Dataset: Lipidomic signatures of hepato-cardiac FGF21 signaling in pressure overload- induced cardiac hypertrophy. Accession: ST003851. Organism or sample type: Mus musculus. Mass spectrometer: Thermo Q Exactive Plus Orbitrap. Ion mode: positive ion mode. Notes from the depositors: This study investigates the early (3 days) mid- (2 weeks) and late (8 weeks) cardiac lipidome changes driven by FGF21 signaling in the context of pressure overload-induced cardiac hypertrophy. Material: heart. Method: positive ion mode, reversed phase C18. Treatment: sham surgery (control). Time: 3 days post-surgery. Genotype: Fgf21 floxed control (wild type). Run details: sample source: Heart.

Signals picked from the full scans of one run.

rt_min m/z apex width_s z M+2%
14.81 179.1064 1.8e5 138 - -
14.84 665.5131 5.0e5 10 - -
14.84 195.1226 1.2e5 63 - -
14.84 193.1222 9.8e4 116 - -
14.88 682.5397 3.7e5 31 1 -
14.88 585.4878 3.0e5 12 - -
14.88 704.5154 1.7e5 108 - -
14.91 673.5179 1.7e6 8 1 -
14.91 864.7067 1.1e6 8 - -
14.91 914.7220 7.9e5 10 1 -
14.91 794.6439 4.8e5 11 - -
14.91 813.6834 3.1e5 25 - -
14.91 789.6763 2.1e5 21 - -
14.91 226.1797 1.8e5 133 - -
14.91 759.6368 1.8e5 38 - -
14.91 490.3365 1.3e5 17 - -
14.91 787.6035 1.1e5 13 - -
14.91 300.2007 1.1e5 17 - -
14.95 1414.9723 1.9e6 8 1 42
14.95 1397.9462 1.2e6 8 1 -
14.95 1483.0290 6.6e5 6 1 -
14.95 792.5524 3.0e5 15 - -
14.95 310.3094 2.3e5 11 - -
14.95 858.7309 1.3e5 15 - -
14.95 762.6006 1.2e5 17 - -
14.95 334.1849 1.1e5 13 - -
14.95 487.5058 9.1e4 15 - -
14.99 1008.8009 1.4e6 8 - -
14.99 1084.8294 1.1e6 21 1 -
14.99 1112.8609 9.9e5 13 1 -
14.99 833.4715 9.7e5 8 1 -
14.99 1058.8162 8.5e5 8 1 -
14.99 1070.8155 7.9e5 11 1 -
14.99 850.4980 7.1e5 8 1 -
14.99 941.7193 7.0e5 8 - -
14.99 851.4818 5.4e5 15 - -
14.99 1007.7819 4.7e5 13 - -
14.99 1126.8744 3.3e5 17 - -
14.99 577.5186 2.9e5 13 - -
14.99 1101.8661 1.9e5 23 - -
14.99 355.2830 1.0e5 11 - -
15.02 890.7218 1.2e6 11 1 104
15.02 1497.0365 7.3e5 8 - -
15.02 940.7136 6.0e5 6 - -
15.02 916.7146 5.3e5 13 - -
15.02 369.3504 4.6e5 8 - -
15.02 409.3817 2.5e5 13 - -
15.02 838.6915 2.2e5 23 - -
15.02 432.2372 1.6e5 28 - -
15.02 452.3934 1.2e5 17 - -
15.02 168.1015 8.9e4 11 - -
15.06 197.0804 1.5e6 6 - -
15.06 634.5392 1.4e6 23 1 -
15.06 865.7087 7.9e5 6 - -
15.06 992.7431 6.2e5 13 - -
15.06 874.7248 2.7e5 15 1 -
15.06 712.6445 2.7e5 17 - -
15.06 290.1592 1.5e5 72 - -
15.06 228.1955 1.5e5 248 - -
15.06 808.5731 1.2e5 19 - -
15.09 1013.8345 1.7e6 6 - -
15.09 649.5078 1.6e6 11 - -
15.09 754.6488 1.5e6 8 1 -
15.09 980.7700 1.1e6 11 - -
15.09 675.5348 4.1e5 11 1 -
15.09 561.4873 2.3e5 15 - -
15.09 1429.9931 1.7e5 11 - -
15.13 587.5032 7.3e5 8 1 -
15.13 673.5183 5.5e5 8 - -
15.13 1437.9779 5.4e5 8 1 -
15.13 651.5354 5.4e5 15 1 -
15.13 1128.8922 4.1e5 17 - -
15.13 613.5175 3.9e5 15 - -
15.13 764.6756 3.5e5 8 - -
15.13 362.2526 1.3e5 19 - -
15.13 348.2006 1.1e5 17 - -
15.16 866.7226 1.6e6 13 1 -
15.16 1088.8622 1.3e6 8 - -
15.16 1416.9883 1.2e6 6 1 -
15.16 547.4715 9.4e5 8 - -
15.16 1399.9629 7.5e5 6 - -
15.16 908.7698 3.7e5 17 1 -
15.16 515.4235 2.2e5 44 - -
15.16 652.6708 1.6e5 52 - -
15.16 364.2320 1.1e5 25 - -
15.20 816.7064 1.7e6 8 1 -
15.20 930.7545 7.5e5 25 1 -
15.20 647.4579 2.7e5 31 - -
15.20 835.4861 1.8e5 17 - -
15.20 811.6032 1.7e5 21 - -
15.23 1050.8460 1.8e6 8 1 -
15.23 893.7212 1.6e6 11 - -
15.23 1036.8046 1.3e6 13 1 -
15.23 1009.7957 1.2e6 8 - -
15.23 1025.8333 1.2e6 8 - -
15.23 980.7685 8.6e5 6 1 -
15.23 854.7224 5.4e5 6 - -
15.23 339.2883 4.8e5 13 - -
15.23 619.5291 2.8e5 15 - -
15.23 227.1271 1.3e5 25 - -
15.27 934.7847 1.8e6 6 1 -
15.27 943.7343 1.6e6 6 - -
15.27 636.5557 2.4e5 23 - -
15.30 1062.8482 1.6e6 8 1 52
15.30 892.7178 1.5e6 6 - -
15.30 910.7851 1.0e6 6 - -
15.30 1090.8770 9.7e5 13 1 -
15.30 950.8153 6.8e5 9 - -
15.30 1104.8936 5.8e5 15 1 -
15.30 503.3197 2.6e5 235 - -
15.30 358.2578 1.3e5 25 - -
15.34 1200.8921 9.4e5 8 1 30
15.34 1042.8425 9.2e5 6 - -
15.34 677.5496 3.2e5 25 - -
15.34 275.2767 2.3e5 125 - -
15.34 512.4149 1.2e5 40 - -
15.37 1010.7909 1.1e6 15 1 -
15.37 982.7845 1.1e6 8 - -
15.37 956.7689 1.0e6 8 1 -
15.37 1484.0380 9.8e5 8 1 -
15.37 615.5339 6.9e5 8 - -
15.37 1226.9072 5.2e5 8 1 -
15.37 546.3992 1.6e5 21 - -
15.41 923.7480 1.9e6 6 - -
15.41 910.7558 1.5e6 8 - -
15.41 1419.0023 4.1e5 8 1 -
15.41 550.6280 1.7e5 21 - -
15.44 920.1957 1.6e6 6 1 -
15.44 766.6915 4.8e5 6 - -
15.44 740.6752 3.4e5 10 - -
15.44 1459.9920 2.7e5 19 - -
15.44 1402.9808 2.2e5 8 - -
15.47 962.7922 1.3e6 6 - -
15.47 604.5374 9.1e5 10 - -
15.47 1038.8211 5.6e5 25 - -
15.47 385.2727 5.2e5 14 1 -
15.47 195.1220 1.3e5 23 - -
15.51 1028.8621 1.8e6 8 - -
15.51 958.7850 1.4e6 8 1 -
15.51 1012.8058 1.0e6 6 1 -
15.51 869.7227 6.7e5 14 - -
15.51 1486.0098 3.7e5 10 1 -
15.51 976.7428 2.5e5 14 - -
15.51 520.3481 2.0e5 216 - -
15.54 983.7884 8.9e5 6 - -
15.54 856.7390 7.9e5 12 1 -
15.54 754.6917 2.2e5 10 - -
15.54 354.2843 1.9e5 75 - -
15.54 955.8214 1.9e5 12 - -
15.54 792.5526 1.4e5 10 - -
15.58 969.8569 1.9e6 8 - -
15.58 925.7804 1.7e6 8 - -
15.58 910.7830 1.7e6 8 1 -
15.58 994.8412 1.3e6 6 - -
15.58 1486.0524 2.7e5 27 - -
15.58 460.2903 2.3e5 210 - -
15.58 432.2582 1.8e5 12 - -
15.58 228.2318 1.8e5 392 - -
15.58 430.2790 1.6e5 10 - -
15.61 1048.8301 9.3e5 14 1 -
15.61 300.1437 1.9e5 118 - -
15.61 492.3159 1.4e5 25 - -
15.64 1030.8515 1.5e6 10 1 -
15.64 1056.8346 8.4e5 13 1 33
15.64 1228.9237 8.1e5 8 1 51
15.64 1044.8573 7.4e5 8 1 -
15.64 832.7388 5.6e5 12 1 -
15.64 977.7551 4.8e5 21 1 -
15.64 332.2062 2.2e5 62 - -
15.64 434.2746 2.1e5 208 - -
15.64 506.3324 2.0e5 210 - -
15.64 526.4308 1.5e5 19 - -
15.68 1474.0533 1.8e6 10 1 -
15.68 1430.0082 1.5e6 8 1 -
15.68 1457.0261 1.2e6 10 - -
15.68 984.8005 1.0e6 10 - -
15.68 1421.0191 9.0e5 8 1 -
15.68 502.3163 7.0e5 235 - -
15.68 1403.9941 5.9e5 13 - -
15.68 1015.8240 4.8e5 15 - -
15.68 806.7226 2.4e5 8 - -
15.68 1459.0307 2.3e5 25 - -
15.72 1483.0422 1.3e6 10 1 -
15.72 422.2739 2.0e5 8 - -
15.72 502.3731 1.5e5 89 - -
15.72 372.2735 1.3e5 19 - -
15.72 152.0703 1.3e5 17 - -
15.75 794.7230 1.9e6 6 - -
15.75 1006.8505 1.2e6 8 1 -
15.75 1020.8573 1.1e6 13 - -
15.75 1032.8658 9.9e5 25 1 -
15.75 768.7077 8.5e5 8 1 -
15.75 179.1065 1.4e5 202 - -
15.75 352.3048 1.4e5 13 - -
15.79 890.8182 1.4e6 6 - -
15.79 1074.8442 6.1e5 19 - -
15.79 1083.9135 5.3e5 22 - -
15.79 961.7751 3.3e5 15 - -
15.79 502.3370 1.7e5 200 - -
15.79 251.1959 1.4e5 11 - -
15.82 1003.7702 5.2e5 13 - -
15.82 239.1483 2.7e5 64 - -
15.82 1094.9097 2.2e5 14 - -
15.85 996.8580 1.9e6 6 1 -
15.85 882.7584 1.5e6 16 - -
15.85 651.5346 1.1e6 8 - -
15.85 954.8207 1.0e6 12 - -
15.85 274.2736 9.9e5 265 - -
15.85 302.3049 3.0e5 266 - -
15.85 378.2482 2.5e5 209 - -
15.85 430.2799 2.2e5 191 - -
15.85 432.2586 2.1e5 43 - -
15.85 334.1852 1.7e5 18 - -
15.85 302.1953 1.7e5 14 - -
15.88 1423.0350 1.0e6 10 1 38
15.88 369.3509 1.0e6 10 - -
15.88 901.7257 9.3e5 12 - -
15.88 1406.0089 6.8e5 10 1 32
15.88 348.2376 2.1e5 214 - -
15.88 402.2484 2.0e5 210 - -
15.88 364.2322 1.9e5 84 - -
15.88 446.2747 1.8e5 209 - -
15.88 183.1012 1.4e5 24 - -
15.92 953.7557 1.8e6 8 1 -
15.92 1018.8520 1.4e6 10 1 -
15.92 989.8275 1.2e6 8 - -
15.92 979.7711 8.9e5 8 1 -
15.92 956.8033 8.2e5 12 1 -
15.92 782.7236 5.6e5 8 1 -
15.92 1046.8755 5.6e5 10 - -
15.92 1450.0527 4.8e5 8 - -
15.92 1433.0279 2.9e5 8 - -
15.92 158.1538 2.5e5 232 - -
15.92 420.2590 1.5e5 197 - -
15.95 990.8231 1.7e6 8 - -
15.95 808.7386 3.8e5 10 1 -
15.95 374.2533 3.2e5 226 - -
15.95 1476.0692 3.0e5 14 - -
15.95 1084.8652 2.9e5 12 - -
15.95 464.3221 1.8e5 208 - -
15.95 1459.0424 1.7e5 8 - -
15.95 176.1391 1.4e5 43 - -
15.95 408.2947 1.4e5 27 - -
15.99 898.7669 1.9e6 8 - -
15.99 1051.8504 1.6e6 6 - -
15.99 928.8091 6.1e5 14 - -
15.99 420.2953 2.1e5 222 - -
16.02 929.7564 1.9e6 8 1 -
16.02 955.7714 1.8e6 8 - -
16.02 966.8221 1.5e6 18 1 -
16.02 1060.9244 1.5e6 8 1 -
16.02 1008.8674 6.9e5 8 1 -
16.02 1022.8750 4.9e5 21 - -
16.02 448.2903 2.5e5 220 - -
16.02 366.2481 1.9e5 201 - -
16.06 988.8317 1.2e6 8 - -
16.06 1000.8038 1.2e6 20 - -
16.06 561.5238 8.0e5 14 - -
16.06 1070.9080 5.3e5 33 - -
16.06 225.2087 3.7e5 29 - -
16.06 404.2640 3.2e5 223 - -
16.06 436.2899 1.4e5 35 - -
16.09 1052.8611 1.1e6 12 1 -
16.09 390.2482 2.0e5 235 - -
16.12 984.8679 1.7e6 8 1 -
16.12 998.8728 1.4e6 10 - -
16.12 883.7744 1.1e6 6 - -
16.12 551.5028 9.5e5 6 - -
16.12 890.7968 9.0e5 6 - -
16.12 957.8396 4.0e5 12 - -
16.12 474.2850 3.1e5 235 - -
16.12 369.4280 2.7e5 204 - -
16.12 396.3316 2.7e5 358 - -
16.12 424.3624 2.5e5 31 - -
16.12 358.3674 2.3e5 164 - -
16.12 416.2640 2.2e5 206 - -
16.12 394.2796 2.1e5 216 - -
16.12 195.1224 2.0e5 64 - -
16.12 330.3359 2.0e5 117 - -
16.12 394.3524 1.4e5 171 - -
16.12 227.1749 1.4e5 25 - -
16.12 1471.9600 1.4e5 31 1 -
16.12 444.3319 1.2e5 177 - -
16.12 358.2217 1.1e5 14 - -
16.16 931.7719 1.6e6 15 1 -
16.16 969.8405 1.0e6 12 - -
16.16 909.7882 6.1e5 13 - -
16.16 947.7450 1.8e5 13 - -
16.16 352.3051 1.5e5 62 - -
16.19 1002.8208 1.8e6 10 - -
16.19 1019.8814 1.5e6 8 - -
16.19 605.5504 7.8e5 8 - -
16.19 1021.8670 7.8e5 37 - -
16.19 981.7867 7.0e5 19 1 -
16.19 955.7446 6.6e5 19 - -
16.19 1072.9254 6.1e5 12 1 -
16.19 1086.9421 4.5e5 12 - -
16.19 406.2796 3.6e5 210 - -
16.19 856.7755 3.5e5 12 - -
16.19 360.2382 3.1e5 219 - -
16.19 492.3528 1.4e5 94 - -
16.19 546.3633 1.3e5 13 - -
16.19 452.3210 9.4e4 17 - -
16.23 880.7762 1.6e6 10 - -
16.23 810.7551 1.6e6 8 1 -
16.23 984.8363 1.1e6 13 1 -
16.23 888.7820 5.9e5 12 - -
16.23 432.2954 3.6e5 210 - -
16.23 649.5197 2.7e5 17 - -
16.23 474.3425 1.7e5 208 - -
16.23 458.3112 1.7e5 190 - -
16.23 452.3944 1.2e5 189 - -
16.26 979.8266 1.6e6 13 - -
16.26 1062.9410 1.5e6 8 1 -
16.26 983.8028 1.1e6 8 1 -
16.26 1078.8797 7.7e5 8 - -
16.26 450.3066 2.3e5 228 - -
16.26 163.0750 1.4e5 17 - -
16.26 330.2279 1.2e5 196 - -
16.26 614.4839 1.2e5 21 - -
16.26 548.3789 1.1e5 12 - -
16.26 478.3370 9.9e4 8 - -
16.30 1054.8789 7.1e5 17 1 -
16.33 990.8479 1.2e6 10 1 -
16.33 1016.8635 1.2e6 8 1 -
16.33 960.8371 7.0e5 10 1 -
16.33 589.5553 4.3e5 10 - -
16.37 866.8175 1.7e6 10 - -
16.37 882.7617 1.2e6 8 - -
16.37 936.8856 8.7e5 10 - -
16.37 908.8633 6.0e5 6 - -
16.37 907.8529 4.8e5 12 - -
16.37 1080.8931 4.4e5 17 1 -
16.37 362.2165 2.4e5 107 - -
16.37 482.4051 2.3e5 248 - -
16.37 444.2954 2.0e5 210 - -
16.37 422.2752 1.6e5 82 - -
16.37 478.3012 1.5e5 167 - -
16.40 933.7873 1.4e6 8 1 -
16.40 986.8836 1.3e6 6 - -
16.40 970.8541 9.4e5 8 - -
16.40 605.5505 7.4e5 6 - -
16.40 575.5031 5.8e5 13 - -
16.40 959.8012 5.3e5 21 1 -
16.40 446.3110 3.6e5 223 - -
16.40 476.3217 2.6e5 222 - -
16.40 344.2426 2.5e5 229 - -
16.40 318.3151 2.0e5 248 - -
16.40 392.2638 2.0e5 228 - -
16.40 346.2584 1.2e5 165 - -
16.43 884.8071 1.6e6 8 1 -
16.43 910.8189 1.5e6 15 1 -
16.43 1004.8383 1.4e6 8 1 -
16.43 1074.9417 8.1e5 17 1 -
16.43 1088.9578 7.3e5 17 1 -
16.43 1009.8184 4.8e5 10 1 -
16.43 228.1956 1.7e5 198 - -
16.47 1036.9255 1.9e6 9 1 -
16.47 1020.8950 1.7e6 6 1 -
16.47 1048.9260 1.3e6 11 1 -
16.47 1062.9415 1.1e6 9 - -
16.47 1038.8833 7.4e5 9 - -
16.47 792.5529 1.6e5 60 - -
16.51 1012.8685 1.9e6 11 1 -
16.51 838.7864 1.1e6 9 1 -
16.51 1064.9563 8.9e5 17 1 -
16.51 980.8390 7.4e5 15 - -
16.51 1056.8941 5.9e5 13 1 -
16.51 1012.8391 2.7e5 19 - -
16.51 1011.8333 2.6e5 19 - -
16.54 886.8225 2.0e6 11 1 -
16.54 834.7918 1.7e6 6 - -
16.54 1050.9408 1.2e6 13 1 -
16.54 1076.9572 7.3e5 9 1 -
16.54 1090.9714 5.0e5 11 1 -
16.54 985.8185 3.8e5 9 1 -
16.58 992.8638 1.3e6 6 - -
16.58 1018.8793 8.9e5 9 - -
16.58 591.5713 7.0e5 9 - -
16.58 1020.9309 5.4e5 15 - -
16.61 962.8262 1.8e6 6 - -
16.61 1014.8836 7.8e5 9 1 -
16.61 1005.9026 7.0e5 11 - -
16.61 617.5865 6.1e5 9 - -
16.61 1046.9459 4.4e5 9 - -
16.61 474.3061 1.7e5 208 - -
16.61 537.5357 1.1e5 68 - -
16.61 388.2323 9.3e4 19 - -
16.65 1040.9569 1.7e6 9 1 -
16.65 894.8487 1.3e6 13 - -
16.65 935.8035 1.1e6 9 1 -
16.65 958.8470 1.0e6 9 - -
16.65 982.8539 8.5e5 13 - -
16.65 936.8947 6.8e5 13 - -
16.65 577.5188 6.2e5 9 - -
16.65 603.5347 5.3e5 9 - -
16.65 987.8333 2.3e5 15 - -
16.65 448.3267 1.9e5 210 - -
16.65 468.3896 1.4e5 193 - -
16.65 490.3007 1.0e5 17 - -
